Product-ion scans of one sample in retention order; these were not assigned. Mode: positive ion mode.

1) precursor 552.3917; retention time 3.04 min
LARGE (above 30% of base peak): 211.1461; 229.1566
MEDIUM (10-30%): 183.1516; 324.2279
SMALL (below 10%): 70.0670; 86.0981; 212.1484; 230.1599; 231.1605; 297.2350; 306.2181; 325.2289; 342.2485; 439.2930

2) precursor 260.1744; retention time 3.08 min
LARGE (above 30% of base peak): 159.0713; 172.0737; 175.0633; 186.0940
MEDIUM (10-30%): 146.0684; 147.0705; 162.0542; 173.0813; 176.0678; 184.0794; 188.0686; 190.0947; 200.1187; 204.0966

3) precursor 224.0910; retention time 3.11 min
LARGE (above 30% of base peak): 179.0630; 207.0588
MEDIUM (10-30%): 180.0663
SMALL (below 10%): 128.0528; 152.0511; 153.0495; 169.0792; 170.0634; 171.0581; 181.0800; 196.0845; 197.0731; 198.0780; 208.0608

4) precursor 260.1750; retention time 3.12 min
LARGE (above 30% of base peak): 159.0708; 162.0590; 175.0657
MEDIUM (10-30%): 146.0649; 147.0622; 158.0682; 160.0664; 172.0748; 176.0734; 186.0944; 188.0683; 198.0942; 242.1613
SMALL (below 10%): 187.0924

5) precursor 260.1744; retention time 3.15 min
LARGE (above 30% of base peak): 159.0699; 175.0656; 186.0946
MEDIUM (10-30%): 146.0614; 147.0708; 158.0611; 160.0724; 162.0542; 172.0750; 173.0828; 176.0741; 188.0701
SMALL (below 10%): 133.0558; 143.0748

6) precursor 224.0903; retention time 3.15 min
LARGE (above 30% of base peak): 179.0621; 207.0564
MEDIUM (10-30%): 152.0519; 178.0343; 180.0598; 181.0799; 208.0665
SMALL (below 10%): 116.9725; 153.0418; 169.0745; 170.0705; 171.0528; 179.1383; 197.0800

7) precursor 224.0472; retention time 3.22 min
LARGE (above 30% of base peak): 178.0341; 179.0622
MEDIUM (10-30%): 120.0464; 180.0579; 197.0760; 207.0600
SMALL (below 10%): 76.0221; 79.0583; 129.0425; 150.0416; 152.0578; 153.0435; 176.0145; 222.0201

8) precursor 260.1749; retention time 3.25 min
LARGE (above 30% of base peak): 159.0684; 175.0635
MEDIUM (10-30%): 146.0612; 147.0761; 160.0695; 162.0589; 172.0803; 176.0747; 186.0927; 258.1489
SMALL (below 10%): 130.0645; 158.0662; 188.0733; 189.0771

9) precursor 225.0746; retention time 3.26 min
LARGE (above 30% of base peak): 179.0612; 207.0586
MEDIUM (10-30%): 152.0562; 153.0469; 178.0330; 180.0641
SMALL (below 10%): 128.0526; 159.0661; 166.0628; 166.9263; 170.0620; 171.0569; 198.0858; 208.0569

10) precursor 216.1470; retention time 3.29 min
LARGE (above 30% of base peak): 159.0687
MEDIUM (10-30%): 111.0452; 158.0654; 160.0726; 172.0763; 186.0648
SMALL (below 10%): 120.0485; 134.0647; 137.0927; 161.0741; 174.0919

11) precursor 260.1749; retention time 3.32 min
LARGE (above 30% of base peak): 159.0707; 175.0652; 188.0732
MEDIUM (10-30%): 146.0606; 147.0699; 158.0619; 162.0562; 172.0764; 176.0679; 186.0911; 258.1544
SMALL (below 10%): 187.0983; 189.0762; 200.0991

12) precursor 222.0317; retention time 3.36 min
LARGE (above 30% of base peak): 179.0625; 207.0618
MEDIUM (10-30%): 94.0646; 152.0508; 153.0466; 176.0227
SMALL (below 10%): 105.0367; 132.0500; 148.0262; 161.0252; 177.0220; 178.0135; 180.0539; 205.0166

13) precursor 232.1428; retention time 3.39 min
LARGE (above 30% of base peak): 159.0719; 162.0556; 175.0673; 186.0963
MEDIUM (10-30%): 146.0553; 158.0600; 160.0758; 163.0535; 164.0643; 172.0775; 173.0811; 179.0546; 188.0694; 200.1136

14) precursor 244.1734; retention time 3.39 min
LARGE (above 30% of base peak): 159.0712; 244.1731
MEDIUM (10-30%): 71.0867; 145.0556; 160.0722; 172.0814; 175.0660; 185.0832; 186.0629; 242.1606
SMALL (below 10%): 114.9610; 130.0798; 168.0891; 212.1040

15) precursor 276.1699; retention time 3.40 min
LARGE (above 30% of base peak): 175.0642; 258.1497
MEDIUM (10-30%): 146.0623; 159.0670; 186.0566; 259.1538; 274.1807
SMALL (below 10%): 147.0714; 172.0790; 176.0700; 178.0581; 180.0880; 187.0619; 230.1506

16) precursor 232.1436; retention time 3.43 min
LARGE (above 30% of base peak): 158.0627; 159.0706; 186.0931
MEDIUM (10-30%): 145.0558; 146.0590; 162.0579; 172.0746; 173.0817; 175.0633
SMALL (below 10%): 116.0572; 130.0635; 147.0681; 160.0787; 188.0494

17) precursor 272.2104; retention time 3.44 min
LARGE (above 30% of base peak): 159.0679; 172.0794; 184.0786; 200.1091; 270.1898
MEDIUM (10-30%): 101.9504; 130.0654; 160.0846; 175.0648; 179.0548; 185.0853; 198.0914; 201.0841; 208.0670

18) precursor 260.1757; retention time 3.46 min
LARGE (above 30% of base peak): 159.0706; 175.0660
MEDIUM (10-30%): 146.0615; 147.0719; 162.0582; 172.0808; 186.0931; 188.0716
SMALL (below 10%): 158.0604; 160.0716; 173.0825; 176.0690; 187.1022; 214.1223

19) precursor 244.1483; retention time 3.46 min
LARGE (above 30% of base peak): 158.0603; 159.0703; 160.0760; 162.0581; 172.0780; 175.0660; 183.0691; 184.0745
MEDIUM (10-30%): 132.0495; 146.0656; 147.0736; 173.0814; 185.0763; 198.0860

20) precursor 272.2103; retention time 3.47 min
LARGE (above 30% of base peak): 159.0697; 184.0794; 270.1862
MEDIUM (10-30%): 172.0810; 176.0762; 185.0864; 186.0904
SMALL (below 10%): 123.1172; 145.0482; 188.0697; 198.0947; 200.0822; 254.1520; 257.0460

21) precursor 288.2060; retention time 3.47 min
LARGE (above 30% of base peak): 158.0628; 159.0692; 162.0543; 172.0810; 175.0668; 184.0749; 198.0955; 270.1836; 286.1853
MEDIUM (10-30%): 160.0805; 174.0582; 176.0653; 185.0835; 199.0917

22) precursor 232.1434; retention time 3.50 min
LARGE (above 30% of base peak): 175.0640
MEDIUM (10-30%): 146.0603; 147.0695; 176.0702; 188.0730
SMALL (below 10%): 105.0629; 144.0749; 148.0729; 162.0542; 173.0840; 174.0607; 186.0633; 189.0754; 230.1468

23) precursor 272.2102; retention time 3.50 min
LARGE (above 30% of base peak): 159.0707; 172.0797; 173.0840; 184.0772; 185.0868; 270.1847
MEDIUM (10-30%): 116.0709; 144.0472; 158.0627; 160.0724; 168.0810; 170.0618; 175.0638; 186.0930

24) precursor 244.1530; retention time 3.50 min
LARGE (above 30% of base peak): 158.0640; 159.0721; 162.0573; 172.0811; 175.0687; 184.0772
MEDIUM (10-30%): 120.0460; 147.0728; 154.0764; 176.0683; 185.0914; 198.0856; 212.1080; 242.1542

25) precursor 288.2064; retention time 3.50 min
LARGE (above 30% of base peak): 159.0704; 198.0951; 270.1881; 286.1839
MEDIUM (10-30%): 146.0311; 160.0788; 162.0542; 172.0730; 173.0814; 175.0666; 176.0756; 184.0749; 268.1732; 271.1887

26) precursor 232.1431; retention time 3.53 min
LARGE (above 30% of base peak): 175.0662
MEDIUM (10-30%): 147.0760; 176.0679; 188.0726; 230.1621
SMALL (below 10%): 146.0619; 157.0867; 159.0713; 160.0703; 186.0532; 189.0763; 202.0506; 209.9839; 214.1328

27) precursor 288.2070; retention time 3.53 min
LARGE (above 30% of base peak): 159.0717; 172.0784; 175.0649; 176.0738; 184.0743; 212.1075; 270.1888; 286.1828
MEDIUM (10-30%): 158.0571; 161.0821; 185.0865; 186.0560; 198.0908; 202.0887

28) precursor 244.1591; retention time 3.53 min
LARGE (above 30% of base peak): 159.0693; 172.0790; 175.0646; 184.0770; 185.0883; 186.0567; 242.1517
MEDIUM (10-30%): 90.8899; 158.0598; 160.0680; 161.0497; 174.0547; 188.1047; 212.1044

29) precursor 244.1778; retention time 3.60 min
LARGE (above 30% of base peak): 159.0709; 172.0791
MEDIUM (10-30%): 130.0655; 160.0760; 173.0861; 175.0681; 185.0856; 186.0642; 242.1584
SMALL (below 10%): 103.0475; 116.0092; 174.0655; 184.0761; 197.1181

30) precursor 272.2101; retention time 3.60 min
LARGE (above 30% of base peak): 159.0713; 172.0774; 184.0786; 185.0867; 270.1887
MEDIUM (10-30%): 173.0816
SMALL (below 10%): 147.0730; 158.1750; 168.0853; 175.0663; 186.0913; 187.0921; 202.0978; 256.1782

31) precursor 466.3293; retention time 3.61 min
LARGE (above 30% of base peak): 319.2451; 337.2540; 412.2810
MEDIUM (10-30%): 107.0848; 133.0997; 158.0789; 159.1156; 198.1104; 199.1481; 209.1355; 213.1663; 223.1518; 227.1642; 413.2893

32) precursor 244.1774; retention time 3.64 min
LARGE (above 30% of base peak): 159.0695; 172.0784; 242.1538
MEDIUM (10-30%): 160.0724; 175.0642; 184.0779
SMALL (below 10%): 130.0681; 146.0660; 161.0799; 174.0645; 176.0763; 185.0845; 188.0786; 198.0948

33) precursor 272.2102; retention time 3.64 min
LARGE (above 30% of base peak): 159.0715; 172.0789; 184.0767; 270.1873
MEDIUM (10-30%): 175.0669; 185.0823; 186.0932
SMALL (below 10%): 130.0678; 158.0709; 160.0739; 173.0804; 200.1115; 202.0979; 255.0574

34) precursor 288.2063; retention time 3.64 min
LARGE (above 30% of base peak): 159.0691; 198.0929; 199.1003; 270.1873; 286.1824
MEDIUM (10-30%): 158.0644; 160.0712; 173.0844; 175.0640; 176.0719; 184.0750; 185.0896; 186.0638; 200.0700

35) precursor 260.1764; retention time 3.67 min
LARGE (above 30% of base peak): 159.0701; 172.0785; 175.0657; 186.0908
MEDIUM (10-30%): 146.0630; 147.0687; 158.0620; 162.0578; 176.0687; 188.0726
SMALL (below 10%): 173.0852; 183.0698; 184.0755; 198.0931

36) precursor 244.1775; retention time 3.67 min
LARGE (above 30% of base peak): 159.0706; 172.0815
MEDIUM (10-30%): 160.0751; 184.0762; 185.0840; 186.0919; 242.1561
SMALL (below 10%): 130.0674; 146.0602; 147.0749; 158.0649; 168.0812; 173.0828; 175.0670

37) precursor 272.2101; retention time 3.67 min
LARGE (above 30% of base peak): 159.0688; 184.0782; 185.0862; 270.1882
MEDIUM (10-30%): 160.0725; 172.0771; 175.0622; 183.0687; 186.0919; 198.0964; 202.1069
SMALL (below 10%): 146.0601; 168.0822; 173.0798

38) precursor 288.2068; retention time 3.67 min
LARGE (above 30% of base peak): 159.0712; 160.0754; 175.0642; 184.0793; 198.0962; 270.1877; 271.1956; 286.1836
MEDIUM (10-30%): 147.0652; 158.0603; 172.0829; 183.0723; 188.0701; 199.1011

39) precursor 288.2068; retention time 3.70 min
LARGE (above 30% of base peak): 158.0610; 159.0695; 162.0576; 175.0661; 184.0788; 198.0958; 270.1906; 286.1822
MEDIUM (10-30%): 160.0782; 172.0769; 176.0711; 183.0717; 185.0782; 186.0644

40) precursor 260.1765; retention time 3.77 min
LARGE (above 30% of base peak): 159.0709; 172.0791; 175.0663; 186.0923
MEDIUM (10-30%): 147.0705; 158.0618; 160.0718; 162.0578; 173.0831; 176.0713; 188.0726; 200.1066
SMALL (below 10%): 146.0609; 184.0776

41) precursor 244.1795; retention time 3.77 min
LARGE (above 30% of base peak): 159.0715; 172.0782
MEDIUM (10-30%): 160.0749; 184.0824; 242.1518
SMALL (below 10%): 130.0647; 145.0561; 173.0867; 175.0663; 185.0865; 186.0598; 188.0845; 199.1060; 202.7600

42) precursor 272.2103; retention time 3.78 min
LARGE (above 30% of base peak): 159.0698; 172.0792; 184.0786; 270.1888
MEDIUM (10-30%): 185.0877; 186.0908
SMALL (below 10%): 147.0666; 160.0753; 163.0703; 168.0844; 173.0818; 175.0670; 198.0958; 211.1866

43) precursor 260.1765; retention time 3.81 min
LARGE (above 30% of base peak): 159.0708; 172.0787; 175.0657; 186.0926
MEDIUM (10-30%): 130.0672; 146.0640; 147.0690; 158.0637; 162.0589; 176.0700; 188.0733
SMALL (below 10%): 160.0744; 198.0936; 258.1582

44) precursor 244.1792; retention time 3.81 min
LARGE (above 30% of base peak): 159.0709; 172.0781
MEDIUM (10-30%): 160.0748; 173.0816; 175.0670; 184.0797; 185.0860; 242.1556
SMALL (below 10%): 146.0642; 158.0637; 161.0764; 168.0786; 174.1025; 186.0887

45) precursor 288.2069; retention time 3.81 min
LARGE (above 30% of base peak): 159.0701; 270.1869; 286.1829
MEDIUM (10-30%): 173.0861; 175.0636; 184.0805; 198.0947; 271.1893
SMALL (below 10%): 158.0620; 160.0776; 172.0760; 183.0735; 188.0739; 199.0961

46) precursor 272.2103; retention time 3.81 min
LARGE (above 30% of base peak): 159.0717; 172.0789; 184.0777; 185.0870; 270.1877
MEDIUM (10-30%): 158.0590; 168.0810; 186.0913; 198.0944
SMALL (below 10%): 143.0687; 160.0783; 173.0839; 187.0896; 258.9194

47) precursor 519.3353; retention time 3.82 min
LARGE (above 30% of base peak): 260.1683
MEDIUM (10-30%): 258.1563; 261.1722
SMALL (below 10%): 172.0662; 173.1008; 187.1007; 203.0593; 207.0479; 210.0855; 244.1719; 246.1479; 260.0732; 288.1840; 297.1029

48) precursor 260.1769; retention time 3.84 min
LARGE (above 30% of base peak): 159.0706; 172.0780; 175.0652; 186.0928
MEDIUM (10-30%): 146.0625; 147.0709; 158.0631; 160.0732; 162.0575; 176.0703; 188.0723; 198.0936
SMALL (below 10%): 184.0771; 200.1087

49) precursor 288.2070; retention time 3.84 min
LARGE (above 30% of base peak): 159.0699; 175.0637; 198.0932; 270.1882; 286.1825
MEDIUM (10-30%): 146.0629; 158.0614; 162.0591; 172.0778; 184.0790; 188.0754; 271.1896
SMALL (below 10%): 160.0767; 199.0954

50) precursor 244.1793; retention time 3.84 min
LARGE (above 30% of base peak): 159.0702; 172.0776; 242.1588
MEDIUM (10-30%): 160.0733; 173.0819; 175.0660; 184.0770; 185.0851
SMALL (below 10%): 130.0670; 146.0612; 158.0611; 162.0543; 188.0675; 200.1092

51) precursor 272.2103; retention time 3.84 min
LARGE (above 30% of base peak): 159.0706; 172.0778; 184.0785; 270.1893
MEDIUM (10-30%): 160.0773; 185.0864; 186.0876
SMALL (below 10%): 146.0632; 168.0809; 173.0862; 175.0653; 188.0765; 198.0914; 199.1007

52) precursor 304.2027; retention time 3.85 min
LARGE (above 30% of base peak): 286.1820
MEDIUM (10-30%): 130.0671; 159.0741; 176.0756; 198.0925; 287.1808
SMALL (below 10%): 142.0699; 160.0886; 172.0752; 174.0264; 175.0695; 186.0551; 188.0732; 302.1923

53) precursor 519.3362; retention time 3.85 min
LARGE (above 30% of base peak): 260.1674
MEDIUM (10-30%): 258.1510; 261.1716
SMALL (below 10%): 159.0695; 162.0568; 185.0835; 245.1989; 250.1844; 259.1526; 262.1716; 272.2120; 282.1458; 336.0163; 440.0285

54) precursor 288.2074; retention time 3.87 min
LARGE (above 30% of base peak): 159.0724; 162.0624; 172.0771; 175.0647; 184.0769; 186.0628; 198.0957; 286.1803
MEDIUM (10-30%): 147.0743; 158.0617; 160.0708; 183.0711; 189.0766; 199.1010

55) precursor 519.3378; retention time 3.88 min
LARGE (above 30% of base peak): 258.1530; 260.1660
MEDIUM (10-30%): 261.1671
SMALL (below 10%): 159.0701; 160.0772; 162.0464; 185.0925; 198.0999; 200.1366; 222.0680; 259.1574; 262.1709; 266.1385; 491.1724

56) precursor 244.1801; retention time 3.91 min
LARGE (above 30% of base peak): 159.0706; 172.0786; 184.0779; 185.0853; 242.1569
MEDIUM (10-30%): 130.0656; 160.0755; 168.0832; 173.0812; 186.0876
SMALL (below 10%): 156.0820; 158.0648; 183.0713; 198.0938

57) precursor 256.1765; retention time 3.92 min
LARGE (above 30% of base peak): 159.0703; 175.0652; 186.0587; 188.0726
MEDIUM (10-30%): 131.0488; 147.0666; 174.0500; 184.0755; 184.7891; 187.0749; 189.0853; 196.0759; 197.0825; 198.0950

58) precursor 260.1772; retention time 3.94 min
LARGE (above 30% of base peak): 159.0712; 175.0658
MEDIUM (10-30%): 146.0623; 147.0697; 162.0571; 172.0779; 176.0694; 186.0914; 188.0728
SMALL (below 10%): 158.0617; 160.0729; 173.0825; 189.0802; 214.1240

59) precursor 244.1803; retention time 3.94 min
LARGE (above 30% of base peak): 159.0710; 172.0782
MEDIUM (10-30%): 160.0740; 173.0841
SMALL (below 10%): 130.0658; 145.0523; 146.0622; 158.0653; 174.0873; 175.0692; 186.0680; 242.1513

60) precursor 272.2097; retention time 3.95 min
LARGE (above 30% of base peak): 159.0709; 172.0765; 184.0781; 185.0856; 270.1875
MEDIUM (10-30%): 160.0755; 173.0836; 175.0658; 186.0894; 198.0930
SMALL (below 10%): 147.0698; 168.0824; 188.0754; 199.0904

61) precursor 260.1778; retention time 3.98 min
LARGE (above 30% of base peak): 159.0710; 175.0666
MEDIUM (10-30%): 146.0636; 147.0718; 160.0736; 162.0577; 172.0787; 176.0696; 186.0939; 188.0733
SMALL (below 10%): 130.0663; 158.0626; 187.0968; 189.0797

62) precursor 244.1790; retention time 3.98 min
LARGE (above 30% of base peak): 159.0718; 172.0784; 186.0604
MEDIUM (10-30%): 130.0687; 160.0700; 173.0872; 175.0657; 184.0788; 242.1540
SMALL (below 10%): 145.0557; 146.0670; 154.0734; 176.0651; 198.0944

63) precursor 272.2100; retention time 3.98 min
LARGE (above 30% of base peak): 159.0714; 172.0790; 184.0775; 185.0846; 270.1879
MEDIUM (10-30%): 160.0756; 173.0826; 186.0920; 198.0916
SMALL (below 10%): 158.0612; 168.0840; 175.0643; 183.0708; 188.0758

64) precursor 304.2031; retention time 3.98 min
LARGE (above 30% of base peak): 286.1824
MEDIUM (10-30%): 159.0671; 175.0645; 176.0741; 184.0757; 198.0925; 287.1849
SMALL (below 10%): 146.0615; 158.0645; 160.0766; 172.0787; 185.0816; 186.0598; 240.1437

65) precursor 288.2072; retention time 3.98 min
LARGE (above 30% of base peak): 159.0692; 172.0778; 175.0673; 184.0764; 198.0930; 286.1822
MEDIUM (10-30%): 147.0729; 158.0614; 162.0561; 176.0718; 183.0685; 185.0806; 187.0723; 188.0732

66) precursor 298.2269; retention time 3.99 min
LARGE (above 30% of base peak): 159.0665; 172.0779; 173.0839
MEDIUM (10-30%): 143.0057; 145.0557; 162.0622; 174.0832; 183.1029; 185.0865; 196.0722; 198.0944; 202.0885; 210.1037; 226.0746

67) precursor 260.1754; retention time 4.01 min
LARGE (above 30% of base peak): 159.0714; 172.0783; 175.0661; 186.0939
MEDIUM (10-30%): 158.0632; 160.0732; 162.0582
SMALL (below 10%): 144.0473; 146.0628; 147.0705; 173.0836; 176.0703; 187.0959; 188.0728

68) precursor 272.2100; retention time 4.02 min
LARGE (above 30% of base peak): 159.0709; 172.0762; 184.0767; 185.0847; 270.1867
MEDIUM (10-30%): 160.0735; 173.0819; 175.0630; 186.0891
SMALL (below 10%): 147.0661; 168.0826; 188.0727; 189.0760; 198.0925

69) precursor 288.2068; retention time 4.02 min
LARGE (above 30% of base peak): 159.0712; 172.0779; 175.0635; 184.0768; 198.0956; 286.1807
MEDIUM (10-30%): 146.0613; 158.0631; 162.0588; 173.0838; 176.0695; 183.0715; 186.0831; 188.0719

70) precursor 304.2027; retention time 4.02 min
LARGE (above 30% of base peak): 175.0665; 286.1812
MEDIUM (10-30%): 146.0619; 176.0677; 186.0572; 188.0745; 287.1839
SMALL (below 10%): 147.0685; 159.0658; 160.0641; 174.0621; 177.0719; 184.0701; 189.0831

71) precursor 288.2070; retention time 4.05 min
LARGE (above 30% of base peak): 159.0701; 162.0583; 175.0639; 184.0772; 198.0954; 286.1815
MEDIUM (10-30%): 158.0634; 160.0725; 172.0780; 174.0567; 183.0691; 188.0740; 212.1092
SMALL (below 10%): 147.0708

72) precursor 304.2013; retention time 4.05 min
LARGE (above 30% of base peak): 158.0630; 159.0697; 175.0637; 186.0593; 201.0821; 256.1616; 286.1834; 287.1851; 302.1810
MEDIUM (10-30%): 146.0660; 147.0660; 174.0562; 176.0718; 214.0870

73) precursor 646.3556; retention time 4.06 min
LARGE (above 30% of base peak): 260.1665
MEDIUM (10-30%): 258.1565; 261.1687
SMALL (below 10%): 171.1437; 225.0883; 258.8080; 262.1661; 320.1424; 394.1970; 409.1580; 446.6707; 500.2955; 524.6646

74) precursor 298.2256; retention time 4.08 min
LARGE (above 30% of base peak): 159.0697; 160.0704; 172.0802
MEDIUM (10-30%): 158.0547; 173.0838; 176.0565; 184.0787; 186.0916; 198.0919; 237.1022; 287.0161; 296.2031
SMALL (below 10%): 131.0703; 254.2023

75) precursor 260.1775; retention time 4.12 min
LARGE (above 30% of base peak): 175.0663
MEDIUM (10-30%): 146.0625; 147.0703; 176.0686; 188.0728
SMALL (below 10%): 130.0674; 148.0728; 159.0719; 172.0795; 174.0570; 186.0580; 189.0782; 202.0882; 258.1584

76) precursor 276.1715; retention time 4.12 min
LARGE (above 30% of base peak): 175.0648; 274.1838
MEDIUM (10-30%): 146.0650; 159.0718; 176.0667; 186.0947; 273.2049
SMALL (below 10%): 147.0713; 160.0672; 162.0580; 172.0745; 188.0745; 202.0884; 203.0941

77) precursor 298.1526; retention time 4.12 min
LARGE (above 30% of base peak): 159.0699; 172.0793
MEDIUM (10-30%): 116.0503; 160.0724; 173.0804; 183.0686; 184.0876; 185.0921; 187.9997; 207.1120; 211.1075; 233.0722; 240.1449; 296.2043

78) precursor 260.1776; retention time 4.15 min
LARGE (above 30% of base peak): 175.0671
MEDIUM (10-30%): 146.0633; 147.0714; 176.0700; 188.0737
SMALL (below 10%): 104.0520; 130.0677; 148.0728; 159.0686; 174.0576; 186.0592; 189.0795; 190.0864; 202.0912

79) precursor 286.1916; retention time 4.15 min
LARGE (above 30% of base peak): 158.0624; 159.0702; 160.0729; 162.0570; 172.0786; 175.0661; 183.0711; 184.0783; 188.0738; 198.0939
MEDIUM (10-30%): 176.0707; 185.0834; 186.0652; 199.0987

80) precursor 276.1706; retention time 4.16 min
LARGE (above 30% of base peak): 175.0651; 274.1842
MEDIUM (10-30%): 159.0711; 176.0672; 188.0734; 273.2069; 276.1674
SMALL (below 10%): 146.0633; 147.0711; 160.0766; 162.0578; 172.0771; 200.1158; 202.0839

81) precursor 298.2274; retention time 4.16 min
LARGE (above 30% of base peak): 159.0707; 172.0808
MEDIUM (10-30%): 134.9074; 145.0612; 146.0851; 158.0629; 160.0744; 173.0842; 182.0956; 185.0837; 188.0786; 198.0948; 210.0930; 296.2002

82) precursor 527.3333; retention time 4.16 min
LARGE (above 30% of base peak): 270.1876
MEDIUM (10-30%): 260.1661; 272.2007
SMALL (below 10%): 186.0909; 211.1361; 263.1832; 267.1167; 271.1906; 288.1908; 310.1750; 342.2611; 357.1862; 381.2690; 527.3303

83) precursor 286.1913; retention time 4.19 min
LARGE (above 30% of base peak): 159.0698; 172.0776; 175.0644; 184.0786; 198.0939
MEDIUM (10-30%): 146.0657; 158.0619; 160.0765; 162.0576; 176.0732; 183.0705; 185.0842; 188.0731; 240.1406

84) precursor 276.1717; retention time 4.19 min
LARGE (above 30% of base peak): 175.0650; 274.1870
MEDIUM (10-30%): 146.0621; 159.0704; 176.0692; 188.0731; 202.0892
SMALL (below 10%): 130.0676; 147.0691; 160.0751; 161.0699; 162.0565; 186.0915; 273.2094

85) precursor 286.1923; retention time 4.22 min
LARGE (above 30% of base peak): 159.0708; 172.0791; 175.0647; 183.0709; 184.0781; 185.0848; 198.0942
MEDIUM (10-30%): 146.0616; 156.0837; 158.0640; 162.0569; 176.0714; 188.0742; 240.1394

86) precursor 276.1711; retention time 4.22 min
LARGE (above 30% of base peak): 175.0656; 274.1845
MEDIUM (10-30%): 146.0628; 159.0702; 176.0704; 188.0734; 202.0910; 273.2056
SMALL (below 10%): 147.0702; 162.0573; 172.0785; 178.0517; 186.0887; 189.0809

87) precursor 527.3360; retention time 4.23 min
LARGE (above 30% of base peak): 270.1908; 272.2064
MEDIUM (10-30%): 211.1376; 239.0895; 258.1847; 260.1671; 271.2007; 357.1837; 381.2594
SMALL (below 10%): 256.1763; 261.1707; 274.1906; 313.1476; 334.2663

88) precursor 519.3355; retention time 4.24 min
LARGE (above 30% of base peak): 260.1683
MEDIUM (10-30%): 175.0708; 258.1839; 261.1742
SMALL (below 10%): 155.1357; 193.1295; 216.1055; 236.1714; 259.1890; 276.1612; 286.1860; 298.1808; 332.0907; 388.2478

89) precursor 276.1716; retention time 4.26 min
LARGE (above 30% of base peak): 175.0651; 274.1840
MEDIUM (10-30%): 146.0635; 147.0696; 159.0685; 176.0677; 188.0737; 202.0891; 273.2036
SMALL (below 10%): 158.0627; 160.0722; 172.0763; 186.0926; 189.0804

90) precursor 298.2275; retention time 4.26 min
LARGE (above 30% of base peak): 159.0700; 172.0748; 186.0930
MEDIUM (10-30%): 145.0579; 158.0627; 160.0700; 161.0739; 167.8497; 173.0884; 181.0732; 197.1626; 198.0906; 256.1779; 296.2000

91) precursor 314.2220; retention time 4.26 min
LARGE (above 30% of base peak): 159.0672; 172.0762; 173.0840; 175.0683; 176.0757; 184.0702; 188.0696; 198.0911
MEDIUM (10-30%): 130.0680; 147.0663; 174.0611; 186.0925; 200.0820; 210.0876

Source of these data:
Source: Pseudomonas aeruginosa
MS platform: microTOF LC
Study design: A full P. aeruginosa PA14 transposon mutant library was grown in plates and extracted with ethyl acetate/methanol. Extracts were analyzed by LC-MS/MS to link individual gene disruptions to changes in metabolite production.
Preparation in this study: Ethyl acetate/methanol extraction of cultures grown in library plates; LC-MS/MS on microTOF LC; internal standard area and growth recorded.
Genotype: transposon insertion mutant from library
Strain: PA14
Extract: ethyl acetate/methanol
Data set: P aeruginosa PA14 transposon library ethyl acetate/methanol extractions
